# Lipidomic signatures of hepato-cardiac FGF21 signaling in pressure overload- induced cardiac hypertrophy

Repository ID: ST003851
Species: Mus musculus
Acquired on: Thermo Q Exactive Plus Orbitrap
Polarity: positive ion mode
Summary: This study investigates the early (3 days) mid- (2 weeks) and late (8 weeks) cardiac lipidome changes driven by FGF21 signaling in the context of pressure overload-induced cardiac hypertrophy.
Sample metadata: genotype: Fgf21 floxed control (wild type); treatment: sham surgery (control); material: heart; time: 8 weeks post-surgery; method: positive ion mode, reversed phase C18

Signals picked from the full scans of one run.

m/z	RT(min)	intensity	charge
154.1340	7.38	1.1e6	-
306.2176	7.38	1.0e6	-
298.2488	7.38	6.9e5	-
224.2122	7.38	6.9e5	-
261.1234	7.38	6.8e5	-
238.1438	7.38	6.5e5	-
283.2128	7.38	6.0e5	-
201.1235	7.38	6.0e5	-
283.1652	7.38	5.7e5	-
290.1862	7.38	5.5e5	-
216.1497	7.38	5.4e5	-
291.2542	7.38	4.6e5	-
202.1803	7.38	3.9e5	-
249.1710	7.41	1.4e6	-
280.2495	7.41	1.4e6	-
278.2227	7.41	1.3e6	-
177.1237	7.41	1.2e6	-
768.5459	7.41	1.2e6	-
186.1239	7.41	1.2e6	-
280.2132	7.41	1.2e6	-
281.2335	7.41	1.2e6	-
176.1283	7.41	1.0e6	-
211.1917	7.41	9.7e5	-
226.1550	7.41	9.6e5	-
254.1862	7.41	9.0e5	-
183.1131	7.41	7.6e5	-
242.2113	7.41	7.0e5	-
227.1391	7.41	7.0e5	-
814.5599	7.41	6.6e5	-
296.2331	7.41	5.7e5	-
289.2022	7.41	5.4e5	-
209.1762	7.41	5.0e5	-
300.2070	7.41	5.0e5	-
340.3937	7.41	4.9e5	-
208.1334	7.44	1.3e6	-
164.1184	7.44	1.3e6	-
280.2019	7.44	1.2e6	-
234.1966	7.44	1.1e6	-
264.1706	7.44	9.9e5	-
311.1964	7.44	7.4e5	-
295.2015	7.44	6.9e5	-
235.1554	7.44	6.7e5	-
220.1334	7.44	5.9e5	-
265.1547	7.44	5.9e5	-
281.2222	7.44	4.9e5	-
196.1698	7.47	1.3e6	-
308.2331	7.47	1.2e6	-
267.2179	7.47	1.2e6	-
293.2335	7.47	1.0e6	-
238.2026	7.47	8.7e5	-
170.1653	7.47	6.6e5	-
271.2016	7.47	6.1e5	-
269.1971	7.47	5.7e5	-
266.1387	7.47	5.6e5	-
194.1371	7.47	5.0e5	-
282.2175	7.47	3.9e5	-
153.1024	7.50	1.4e6	-
207.1857	7.50	1.3e6	-
227.1866	7.50	1.1e6	-
269.1859	7.50	1.1e6	-
225.2073	7.50	1.1e6	-
168.1496	7.50	9.8e5	-
304.2383	7.50	5.9e5	-
261.2154	7.50	5.7e5	-
320.2333	7.50	5.6e5	-
279.2372	7.50	5.4e5	-
185.2014	7.50	4.4e5	-
161.1155	7.53	5.4e5	-
238.1074	7.53	4.7e5	-
800.5602	7.57	1.5e6	-
798.6035	7.60	1.5e6	1
1055.7550	7.63	5.7e5	-
208.7712	7.67	8.6e5	-
226.1202	7.67	8.2e5	-
166.0628	7.67	6.8e5	-
1061.7649	7.73	5.8e5	-
780.5921	7.77	4.9e5	-
209.1762	7.77	4.6e5	-
865.6432	7.80	7.5e5	-
780.5553	7.83	1.4e6	-
788.7622	7.83	9.1e5	-
245.1941	7.83	4.6e5	-
176.0708	7.87	5.5e5	-
285.3344	7.87	4.7e5	-
224.1838	7.87	4.6e5	-
702.6233	7.87	4.1e5	-
756.5512	7.90	1.1e6	-
216.1596	7.90	7.7e5	-
177.1235	7.90	7.5e5	-
236.1868	7.90	6.1e5	-
279.1702	7.90	6.1e5	-
266.1386	7.90	5.2e5	-
275.2118	7.90	4.5e5	-
291.2542	7.90	3.9e5	-
268.1655	7.93	4.9e5	-
249.1791	7.93	4.6e5	-
288.2070	7.93	4.6e5	-
185.2013	7.93	4.4e5	-
152.1435	7.93	4.3e5	-
255.1815	7.93	3.7e5	-
